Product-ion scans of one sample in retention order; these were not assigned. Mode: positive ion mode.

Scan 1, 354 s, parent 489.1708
138.051   65
140.999   82
189.077   67
192.173   75
241.983   55
283.999   67
306.814   49
319.852   67
334.929   51
342.243   33
344.138   36
347.035   76
350.879   45
354.318   53
363.131   93
365.153   84
365.383   53
369.129   58
383.163   73
388.896   100
401.162   40
403.130   53
420.027   51
437.183   60
438.187   58
441.857   51

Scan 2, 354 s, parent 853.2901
133.062   56
223.992   28
335.170   51
337.107   100
343.134   75
346.809   72
347.113   38
367.151   60
369.142   56
371.163   68
411.937   51
491.799   38
529.720   38
537.406   32
538.389   34
576.785   49
580.773   50
582.458   29
587.527   31
610.784   51
627.069   28
660.823   56
671.751   62
677.007   62
691.061   62
706.233   40
707.032   29
709.383   72
741.773   62
757.856   46
791.736   49
792.386   59
808.001   75
838.168   35
849.215   35
849.900   51

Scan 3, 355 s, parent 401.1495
136.919   47
155.989   77
160.965   39
202.784   79
217.842   64
283.040   39
283.261   100
301.179   65
312.323   39
342.799   33
353.865   15
355.120   23
356.021   35

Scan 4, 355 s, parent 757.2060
156.951   63
179.121   98
200.949   90
218.075   88
282.890   47
328.138   61
332.857   88
347.907   69
357.141   67
371.164   61
372.167   69
388.143   53
407.200   73
417.242   94
433.011   86
447.144   100
485.170   63
486.732   69
514.088   88
537.411   80
551.300   63
587.793   67
598.374   51
601.044   45
631.347   78
684.011   65
685.324   45
687.336   59
700.170   90
700.427   45
737.422   73
737.519   75
749.676   18
754.015   37
754.507   61
755.449   67

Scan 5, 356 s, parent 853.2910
106.946   54
123.939   46
135.004   61
175.034   79
226.954   92
242.922   69
275.081   67
278.840   51
299.947   74
300.930   43
322.889   100
362.865   46
371.136   77
371.177   57
387.128   71
407.208   56
408.197   57
417.062   100
425.137   67
425.236   44
458.260   72
506.925   67
511.182   54
537.374   57
579.757   49
589.323   59
621.311   54
674.539   49
700.812   51
719.352   52
791.585   48
797.937   71
802.604   62
803.241   52
820.025   51
830.344   54

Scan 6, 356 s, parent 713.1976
105.030   91
113.002   62
127.036   81
128.950   57
170.088   100
185.075   97
190.923   60
199.088   59
203.065   52
208.021   52
218.916   79
271.072   66
271.156   78
272.157   64
287.150   53
351.928   59
352.802   69
356.828   62
358.914   64
364.847   67
371.174   52
376.198   52
409.187   62
452.776   53
455.083   60
463.237   48
479.247   62
481.765   59
508.189   67
533.014   57
533.188   72
556.908   55
603.144   72
652.617   55
710.450   50
711.304   86

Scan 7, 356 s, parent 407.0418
103.110   76
106.991   65
129.837   45
132.997   9
143.081   56
147.046   60
165.118   100
169.028   47
182.160   85
209.920   67
215.066   27
220.119   71
221.847   75
224.213   71
234.780   18
236.993   45
273.153   76
285.174   85
325.074   33
327.911   67
335.691   53
335.957   45
347.232   55
359.239   55
388.861   58
405.162   87
405.235   51
405.271   38

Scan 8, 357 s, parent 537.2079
132.988   42
183.007   27
190.159   34
257.018   41
258.971   61
296.010   36
336.023   47
369.140   40
371.156   100
399.148   37
399.251   45
407.190   40
407.205   56
408.185   14
445.273   38
485.354   29
507.261   61

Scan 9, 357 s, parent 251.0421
105.072   58
133.069   100
205.172   35
207.098   25
220.116   54
223.117   44
225.108   11
233.127   53
249.143   46

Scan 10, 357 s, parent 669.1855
127.038   66
141.079   57
143.031   60
184.104   60
186.084   41
192.936   60
199.102   63
200.095   100
204.061   71
214.116   63
217.928   50
243.074   53
243.123   69
251.167   72
271.140   44
331.156   60
344.888   53
363.176   59
371.163   47
377.396   44
383.795   71
392.176   43
407.180   96
419.219   44
435.209   62
442.267   43
450.720   51
508.117   50
535.719   50
542.169   46
550.151   46
552.787   66
570.607   44
589.521   46
619.219   51
660.987   59

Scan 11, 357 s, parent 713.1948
117.088   84
160.000   100
214.918   64
226.945   56
229.890   52
233.042   39
235.100   36
247.137   71
249.929   59
257.883   46
288.931   98
312.878   66
331.170   69
369.155   71
371.144   71
394.857   52
407.200   41
415.292   49
438.846   43
441.786   67
442.150   54
449.972   71
456.140   64
463.243   52
472.908   69
479.226   46
479.257   39
493.924   67
499.100   54
582.722   72
585.185   43
695.742   44
697.128   69
709.484   61
709.622   56
711.352   59

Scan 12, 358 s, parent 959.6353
144.930   40
154.920   53
175.029   40
264.927   48
279.965   39
298.027   46
357.137   43
358.149   37
370.127   44
371.160   100
372.156   40
407.175   31
408.174   51
409.174   32
438.195   34
453.221   32
458.818   46
465.209   42
486.855   32
513.736   35
525.792   38
532.729   39
543.806   34
589.149   40
595.689   41
611.118   33
613.093   30
621.822   38
627.218   45
649.773   54
690.544   46
693.953   42
727.865   34
729.299   31
731.026   33
895.290   33

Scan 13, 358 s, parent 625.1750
126.062   85
127.041   85
145.880   64
181.065   77
199.096   85
200.095   70
229.100   75
238.199   58
243.126   79
244.127   72
303.136   91
326.888   58
332.167   79
336.841   62
338.380   70
347.180   92
375.207   62
376.206   77
391.432   66
392.192   66
392.239   92
411.166   83
433.678   77
502.079   62
513.249   62
513.299   92
543.004   64
544.146   89
553.278   79
568.023   79
586.293   77
593.345   100
598.135   64
621.405   72
622.358   64
622.416   77

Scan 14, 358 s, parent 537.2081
142.936   67
236.941   36
240.027   59
263.064   55
264.914   58
272.292   59
275.342   18
279.106   48
290.146   50
295.202   100
316.214   71
318.917   52
340.841   47
371.158   26
383.194   36
390.924   29
405.166   67
465.068   15
482.167   52
535.344   70

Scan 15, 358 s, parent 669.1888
127.041   81
169.072   44
201.816   81
244.889   67
247.056   28
251.941   51
271.157   65
300.278   37
312.140   23
343.138   61
358.145   46
359.854   56
360.900   65
385.090   35
386.908   44
413.154   47
419.183   68
420.908   53
422.867   63
425.149   61
443.134   58
450.399   49
463.429   42
463.798   58
469.766   63
476.781   54
482.093   42
489.802   60
506.172   40
517.392   54
557.810   49
612.369   42
653.319   54
661.837   28
666.828   72
667.432   100

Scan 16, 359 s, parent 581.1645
120.992   84
127.038   59
148.001   73
155.067   84
155.121   100
156.074   47
156.803   56
171.073   60
186.089   59
190.989   64
199.085   51
215.084   67
216.098   59
231.120   57
259.115   50
274.695   61
287.167   51
288.886   60
315.167   53
320.853   46
332.766   56
359.684   47
363.074   46
369.320   69
414.437   64
420.843   51
429.119   60
455.847   56
496.236   59
507.256   57
511.803   74
522.680   73
523.312   56
570.640   60
578.143   61
578.354   59

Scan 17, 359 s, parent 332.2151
136.084   50
176.026   54
184.821   51
218.872   41
237.287   42
240.070   57
240.267   39
241.267   100
275.120   51

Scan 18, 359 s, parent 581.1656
111.035   33
111.896   34
118.079   34
119.918   43
129.983   43
132.908   48
142.056   47
153.033   60
155.066   53
155.150   48
158.961   34
170.093   41
177.086   37
186.084   36
200.109   47
226.960   38
227.133   47
235.201   34
259.112   62
260.115   35
271.142   43
331.173   33
347.168   38
362.831   38
371.170   100
398.766   53
427.175   45
439.371   35
458.132   45
469.236   33
470.284   38
509.307   55
532.214   54
546.287   38
561.114   35
572.872   43

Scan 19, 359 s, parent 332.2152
118.068   48
176.213   40
202.203   37
240.268   100
241.271   16
242.996   16
263.077   46
284.206   29
285.174   38
286.001   5
301.027   43

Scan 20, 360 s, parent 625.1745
200.089   37
210.058   59
238.946   54
244.136   49
248.133   6
317.121   46
323.246   46
332.885   40
338.996   68
347.153   37
355.146   45
357.140   44
371.161   100
385.086   37
443.100   28
443.133   22
493.327   46
537.826   22
538.126   30
555.110   72
555.898   37
565.692   6
585.185   33
605.306   30
616.611   24
620.076   65
621.325   17
622.447   35
623.152   51

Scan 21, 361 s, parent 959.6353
129.987   55
132.986   46
135.000   37
146.995   38
158.966   100
227.968   40
301.182   46
325.235   36
338.875   36
357.142   86
358.153   43
360.152   60
371.165   62
373.151   33
492.951   38
501.058   48
520.820   69
524.109   46
526.897   35
528.758   31
541.141   48
557.208   35
580.495   42
617.195   63
624.127   40
632.072   38
647.816   35
691.319   35
692.323   43
705.304   33
712.031   36
721.510   56
732.689   43
860.394   33
862.274   36
921.249   44

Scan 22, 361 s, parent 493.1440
130.096   48
142.058   48
149.092   46
155.061   37
171.065   43
182.980   37
184.102   53
201.909   38
224.902   37
227.122   89
232.262   47
233.084   51
243.111   39
245.073   49
257.976   43
259.112   40
261.118   60
285.059   54
289.116   47
289.993   39
292.772   45
293.055   43
315.744   43
328.016   47
328.849   60
356.407   45
357.155   48
381.183   38
399.191   41
401.189   55
403.162   40
412.131   41
421.166   49
421.202   100
435.246   43
491.340   38

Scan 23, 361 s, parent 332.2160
107.051   25
119.091   23
150.969   28
190.986   25
240.269   100
241.272   19
242.736   16
250.906   22
251.972   22
274.812   3

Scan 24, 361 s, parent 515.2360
115.043   43
128.909   28
133.034   39
143.014   51
144.018   48
158.964   54
160.829   20
161.099   59
298.749   40
352.211   50
361.172   51
371.157   100
373.162   33
375.156   36
381.167   29
387.147   41
401.222   29
425.240   48
442.277   5
469.150   39
495.248   38
513.263   59

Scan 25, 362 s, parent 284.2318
131.081   47
155.088   100

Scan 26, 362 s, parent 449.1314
106.961   74
107.967   44
113.121   53
131.081   58
142.086   92
152.967   42
173.034   55
199.018   79
199.052   71
221.110   60
229.996   48
260.977   82
273.015   50
277.005   66
285.134   55
291.008   71
296.013   63
334.922   50
350.168   95
354.153   45
367.136   55
369.137   56
371.151   85
373.143   45
386.122   68
387.159   66
392.153   64
401.151   69
401.186   58
401.230   48
405.168   53
406.165   74
419.170   61
421.158   89
437.189   47
447.304   100

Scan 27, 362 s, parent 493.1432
105.067   87
125.986   57
133.857   52
142.062   72
156.077   67
167.116   90
171.071   85
178.142   52
193.008   74
194.845   100
197.032   67
197.986   51
204.036   61
230.116   66
238.986   72
239.984   69
259.106   54
351.170   90
357.129   74
364.072   61
368.151   74
369.141   54
375.149   52
389.155   54
401.167   79
405.160   57
409.223   95
419.172   100
419.204   74
420.189   74
423.174   74
424.182   82
426.226   61
440.937   75
454.353   66
471.032   70

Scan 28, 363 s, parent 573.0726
107.090   48
149.023   100
150.027   37
171.097   35
188.055   48
190.945   7
215.832   48
217.089   36
218.092   31
223.091   41
226.957   23
228.859   13
235.094   40
253.111   34
261.910   40
297.024   14
297.052   21
321.167   34
321.856   14
322.166   35
338.776   6
371.164   28
372.150   37
372.181   29
383.115   48
385.130   22
531.155   34

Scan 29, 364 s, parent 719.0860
156.980   19
193.104   27
209.998   23
279.795   30
327.918   15
357.137   20
357.163   22
358.168   22
359.223   33
365.132   20
371.161   100
372.172   61
373.158   34
387.128   21
390.168   20
397.139   28
421.235   16
424.177   22
439.150   19
453.844   22
456.123   22
480.434   18
489.885   19
499.117   23
528.731   20
564.765   15
570.787   18
577.894   15
579.997   30
583.102   16
615.056   22
650.214   18
659.336   15
678.333   13
707.492   30
717.485   18

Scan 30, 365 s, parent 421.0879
120.962   33
122.111   33
140.916   4
146.984   100
154.056   36
174.989   36
196.867   33
203.046   34
204.138   11
221.050   92
282.906   31
286.098   25
320.942   13
321.141   87
322.159   21
336.154   31
365.174   20
398.698   27
415.272   27
419.178   36

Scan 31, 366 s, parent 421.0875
115.954   24
120.962   31
134.997   36
144.862   47
146.979   71
153.080   16
221.053   39
222.057   34
247.077   38
254.979   30
321.145   100
322.132   27
322.163   33
323.149   38
365.137   21
400.970   32
419.187   41

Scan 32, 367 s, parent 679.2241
105.889   46
121.100   52
125.023   46
226.948   46
298.869   22
303.962   36
312.998   47
317.369   14
321.249   41
353.265   40
357.155   41
361.252   25
371.158   100
372.167   41
373.177   68
419.183   47
485.191   23
487.100   47
495.659   38
526.833   84
557.217   52
561.284   36
618.109   40
630.996   43
635.394   49
644.077   36
657.399   40
658.129   35
677.374   33
677.472   42

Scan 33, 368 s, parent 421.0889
133.064   35
143.093   41
146.983   46
183.071   49
221.058   100
224.911   42
236.990   32
257.024   16
278.013   34
285.105   31
323.232   34
383.662   10
384.161   56
401.163   34
419.182   37

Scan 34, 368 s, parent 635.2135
140.918   10
141.898   94
159.959   65
192.088   56
219.129   10
264.912   71
351.136   60
357.159   48
365.147   52
371.158   100
404.814   79
412.822   75
420.957   83
473.132   60
484.153   88
518.048   58
529.907   46
537.369   52
559.507   10
563.483   83
630.207   67
632.367   27
632.593   44
633.403   83
633.459   73

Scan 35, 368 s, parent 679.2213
128.957   67
156.955   76
157.038   78
182.915   65
208.972   57
235.088   73
243.878   76
343.127   51
351.136   100
357.148   71
365.105   84
368.746   80
371.156   88
372.159   61
372.217   73
372.855   82
411.900   61
424.107   55
430.443   53
462.864   55
478.781   10
489.251   41
510.439   63
521.129   82
533.110   37
550.281   10
587.093   45
591.242   35
597.327   43
635.238   45
674.875   78
677.209   20
677.457   61
677.504   45

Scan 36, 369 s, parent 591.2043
211.923   72
226.205   14
238.958   58
253.203   69
279.861   45
304.789   48
320.280   46
331.801   46
345.176   51
357.152   55
371.165   100
372.153   35
411.137   51
421.072   51
451.438   45
488.314   42
504.923   62
536.041   11
537.812   53
544.145   49
565.115   35
567.284   41
569.908   51

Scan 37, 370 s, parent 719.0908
175.034   31
201.977   28
209.116   14
226.954   32
240.916   31
262.916   13
264.966   30
272.913   22
340.885   22
349.710   10
369.133   18
371.108   28
371.159   100
372.159   22
373.158   26
383.163   20
397.237   26
399.187   11
405.166   31
420.835   30
422.020   28
457.812   20
480.150   28
481.931   29
497.593   15
529.445   30
543.843   18
561.327   25
573.063   20
641.031   18
647.229   12
650.250   21
651.372   13
699.521   27
715.056   7
717.336   18

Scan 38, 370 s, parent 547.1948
105.034   74
117.101   86
184.956   77
191.193   58
214.122   58
220.175   68
271.078   56
285.143   56
301.087   100
301.144   67
302.143   74
315.185   46
331.014   54
357.137   89
370.986   46
371.158   56
424.235   51
444.882   86
467.113   51
473.038   46
494.460   35
499.251   40
502.837   9
525.924   30
543.407   32
545.251   60

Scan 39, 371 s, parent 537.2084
129.985   91
145.076   18
159.990   95
179.001   73
197.922   49
221.000   75
286.981   55
287.047   56
288.065   67
289.055   44
289.143   62
290.054   76
291.228   75
296.945   22
297.028   49
355.048   100
369.201   64
371.170   40
372.152   75
390.404   42
413.105   85
449.419   80
468.133   73
477.237   49
484.018   62
492.196   69
497.740   9
502.587   76
518.293   53
521.120   71
534.338   35

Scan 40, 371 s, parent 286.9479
105.031   100
130.997   46
136.121   42
144.097   35
151.111   45
155.022   49
178.998   35
187.011   44
210.965   38
216.022   46
219.045   35
274.016   31
284.320   43
284.351   16

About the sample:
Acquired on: maXis
Preparation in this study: Compounds diluted from 10 mM DMSO stock to 10 µM in methanol; Kinetex C18 column, 7 min water-acetonitrile gradient with 0.1% formic acid; maXis qTOF, positive ESI, data-dependent MS/MS.
Run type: standard
Method: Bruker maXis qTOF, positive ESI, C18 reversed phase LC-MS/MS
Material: natural product library compound MLS000697746
Project: NIH Natural Products Library
Repository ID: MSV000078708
